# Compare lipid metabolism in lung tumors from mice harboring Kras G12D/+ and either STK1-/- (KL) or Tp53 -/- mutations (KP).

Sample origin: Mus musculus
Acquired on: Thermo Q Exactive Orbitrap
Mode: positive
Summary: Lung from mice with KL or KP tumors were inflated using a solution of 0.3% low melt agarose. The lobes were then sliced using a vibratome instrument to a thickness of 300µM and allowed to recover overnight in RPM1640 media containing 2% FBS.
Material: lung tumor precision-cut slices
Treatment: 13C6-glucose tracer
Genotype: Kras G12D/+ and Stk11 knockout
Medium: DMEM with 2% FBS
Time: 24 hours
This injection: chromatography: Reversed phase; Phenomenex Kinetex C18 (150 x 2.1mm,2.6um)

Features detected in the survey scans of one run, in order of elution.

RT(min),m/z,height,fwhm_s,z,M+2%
11.18,729.605,5.2e6,6,1,91
11.18,725.591,3.6e6,6,-,-
11.18,1515.081,3.5e6,5,1,41
11.18,780.605,1.9e6,5,-,-
11.18,604.609,1.3e6,6,-,-
11.18,1521.100,9.4e5,3,1,-
11.18,1527.062,9.3e5,13,1,-
11.18,1514.111,8.9e5,3,-,-
11.18,605.612,8.4e5,6,-,-
11.18,1426.097,7.5e5,5,-,-
11.19,589.558,3.3e6,6,-,-
11.19,809.563,2.6e6,15,-,-
11.19,784.584,1.9e6,7,1,-
11.19,1520.038,1.6e6,4,1,43
11.19,1413.052,9.5e5,6,-,-
11.19,814.595,8.4e5,6,-,-
11.19,1620.093,8.0e5,5,-,-
11.20,1408.036,7.2e6,6,1,37
11.20,677.558,5.8e6,5,1,15
11.20,772.517,2.8e6,6,-,-
11.20,587.551,1.8e6,6,-,-
11.20,606.615,1.7e6,6,-,-
11.20,764.581,1.2e6,7,-,-
11.20,1612.087,1.1e6,5,1,72
11.20,1429.036,8.2e5,7,-,-
11.20,1418.070,7.4e5,4,-,-
11.20,538.519,6.4e5,7,-,-
11.21,737.494,9.5e5,4,-,-
11.21,847.567,7.4e5,4,-,-
11.21,795.564,7.0e5,10,-,-
11.22,662.475,3.4e6,5,1,-
11.22,1660.089,2.0e6,4,1,51
11.22,777.573,1.6e6,6,-,-
11.22,897.621,7.5e5,6,-,-
11.22,933.545,7.2e5,3,-,-
11.22,810.527,2.4e6,25,-,-
11.22,797.551,9.4e5,6,-,-
11.22,763.558,7.2e5,5,-,-
11.22,815.598,7.1e5,7,-,-
11.23,931.599,7.3e6,5,1,22
11.23,830.553,5.8e6,8,1,-
11.23,1432.036,4.0e6,5,1,-
11.23,733.537,1.5e6,3,-,-
11.23,833.563,1.4e6,8,-,-
11.23,810.566,1.1e6,15,-,-
11.23,565.519,1.1e6,5,-,-
11.24,654.543,7.1e6,9,1,-
11.24,1477.046,5.5e6,3,1,58
11.24,914.573,3.9e6,6,1,-
11.24,1636.087,2.5e6,4,1,50
11.24,774.563,2.2e6,8,-,-
11.24,738.505,9.6e5,7,-,-
11.24,763.603,8.2e5,4,-,-
11.24,1653.112,6.4e5,4,-,-
11.25,710.511,1.2e6,4,-,-
11.25,1615.079,9.9e5,5,-,-
11.26,741.564,5.5e6,4,1,104
11.26,745.577,4.2e6,4,1,36
11.26,852.553,4.1e6,4,1,-
11.26,740.561,3.4e6,4,-,-
11.26,738.553,2.7e6,4,-,-
11.26,909.545,2.6e6,6,1,-
11.26,642.584,2.6e6,6,-,-
11.26,644.591,2.6e6,8,1,61
11.26,786.528,1.6e6,16,-,-
11.26,637.567,1.4e6,4,-,-
11.26,638.571,1.3e6,6,-,-
11.26,918.637,1.2e6,6,-,-
11.26,923.653,1.2e6,6,-,-
11.26,734.568,1.1e6,4,1,-
11.26,856.566,1.1e6,4,1,-
11.26,537.312,1.1e6,4,-,-
11.26,736.547,1.1e6,4,-,-
11.26,1663.104,9.8e5,7,1,-
11.26,827.663,9.7e5,7,1,-
11.26,648.605,9.7e5,3,-,-
11.26,1791.148,7.0e5,4,-,-
11.26,828.611,6.5e5,4,-,-
11.27,866.573,6.0e6,6,1,23
11.27,739.557,3.5e6,4,-,-
11.27,640.577,2.1e6,4,-,-
11.27,639.574,2.0e6,4,-,-
11.27,913.619,1.9e6,5,1,64
11.27,737.551,1.8e6,4,-,-
11.27,762.600,1.6e6,6,-,-
11.27,641.581,1.6e6,6,-,-
11.27,1750.121,1.6e6,4,1,48
11.27,811.531,1.2e6,19,-,-
11.27,783.572,1.2e6,3,-,-
11.27,917.633,1.1e6,6,-,-
11.27,583.323,1.1e6,4,-,-
11.27,751.507,9.9e5,5,-,-
11.27,903.617,9.6e5,6,-,-
11.27,635.561,9.6e5,4,-,-
11.27,1591.078,9.3e5,8,1,62
11.27,899.603,7.8e5,5,-,-
11.28,883.600,6.1e6,6,1,30
11.28,620.565,4.0e6,6,1,-
11.28,1774.120,2.4e6,5,1,92
11.28,919.640,1.6e6,5,1,103
11.28,1616.081,9.6e5,5,1,-
11.28,900.607,9.4e5,4,-,-
11.28,1506.053,7.5e5,4,1,-
11.28,636.564,6.4e5,5,-,-
11.29,1458.052,4.8e6,6,-,-
11.29,693.600,3.9e6,5,1,-
11.29,822.563,3.2e6,5,1,-
11.29,785.560,2.3e6,4,-,-
11.29,809.605,2.3e6,6,1,-
11.29,675.589,1.8e6,5,1,-
11.29,896.594,1.5e6,6,1,53
11.29,1780.142,1.2e6,4,1,-
11.29,902.613,9.8e5,7,-,-
11.29,764.543,8.8e5,4,-,-
11.29,1792.149,6.9e5,5,1,-
11.29,753.615,6.9e5,6,-,-
11.29,1649.082,6.5e5,14,1,-
11.29,828.553,4.1e6,4,1,-
11.29,787.567,3.3e6,5,1,107
11.29,791.580,3.3e6,5,-,-
11.29,643.587,2.2e6,5,-,-
11.29,786.563,2.2e6,5,-,-
11.29,750.504,2.0e6,5,-,-
11.29,757.627,1.3e6,4,-,-
11.29,755.620,1.1e6,5,1,-
11.29,770.532,1.1e6,11,-,-
11.29,800.519,1.0e6,4,-,-
11.29,649.400,1.0e6,4,1,-
11.29,754.617,9.9e5,2,-,-
11.29,1528.065,8.3e5,7,-,-
11.30,653.540,4.1e6,8,-,-
11.30,707.572,2.9e6,5,1,59
11.30,727.575,2.2e6,6,-,-
11.30,699.546,1.9e6,5,-,-
11.30,712.527,1.8e6,5,1,-
11.30,656.550,1.5e6,8,-,-
11.30,832.567,1.3e6,6,-,-
11.30,714.505,1.1e6,5,-,-
11.30,759.634,9.2e5,6,-,-
11.30,795.595,8.8e5,2,-,-
11.30,751.608,6.4e5,3,-,-
11.30,665.581,6.1e5,7,-,-
11.31,766.538,2.7e6,12,1,-
11.31,706.568,2.4e6,6,-,-
11.31,698.541,2.1e6,5,-,-
11.31,1618.096,1.1e6,8,-,-
11.31,711.585,7.5e5,6,-,-
11.31,769.549,7.5e5,8,-,-
11.31,1559.091,6.9e5,7,-,-
11.32,846.594,4.4e6,5,1,36
11.32,705.564,3.2e6,5,-,-
11.32,700.549,2.3e6,5,-,-
11.32,843.583,1.8e6,6,1,-
11.32,760.200,1.5e6,4,1,-
11.32,775.574,1.4e6,4,-,-
11.32,829.569,1.2e6,4,1,-
11.32,874.663,1.1e6,4,-,-
11.33,862.624,6.4e6,5,1,20
11.33,1459.055,3.7e6,6,-,-
11.33,1508.067,3.5e6,6,1,-
11.33,1434.050,3.1e6,11,1,-
11.33,704.562,2.4e6,4,-,-
11.33,686.475,2.1e6,5,1,-
11.33,663.514,1.3e6,6,-,-
11.33,873.621,9.0e5,5,-,-
11.33,713.592,6.8e5,4,-,-
11.34,1422.051,2.1e6,5,1,42
11.34,1446.052,9.4e5,5,1,-
11.34,1026.692,8.6e5,3,-,-
11.35,767.580,4.0e6,6,1,79
11.35,822.594,4.0e6,6,1,22
11.35,1487.077,3.8e6,5,-,-
11.35,763.566,3.4e6,6,1,108
11.35,762.562,2.6e6,6,-,-
11.35,1553.078,1.9e6,6,1,58
11.35,620.591,1.6e6,7,1,-
11.35,797.530,1.5e6,7,-,-
11.35,1437.061,1.5e6,9,1,-
11.35,619.588,1.3e6,8,-,-
11.35,622.598,1.2e6,6,-,-
11.35,844.613,8.7e5,5,-,-
11.35,615.574,8.3e5,9,-,-
11.35,740.504,7.4e5,5,-,-
11.35,837.575,6.4e5,5,-,-
11.35,1619.100,6.3e5,6,1,-
11.35,819.583,4.3e6,5,1,22
11.35,662.511,3.5e6,6,-,-
11.35,742.537,3.0e6,15,1,-
11.35,761.561,2.8e6,5,-,-
11.35,802.556,2.1e6,6,1,-
11.35,618.584,1.9e6,5,-,-
11.35,821.530,1.2e6,6,-,-
11.35,810.634,1.1e6,6,-,-
11.35,796.587,1.1e6,6,-,-
11.35,776.520,1.1e6,6,-,-
11.35,614.571,7.1e5,3,-,-
11.36,1484.068,6.9e6,5,1,-
11.36,781.567,2.7e6,5,-,-
11.36,617.581,1.2e6,7,-,-
11.36,812.640,9.9e5,5,1,74
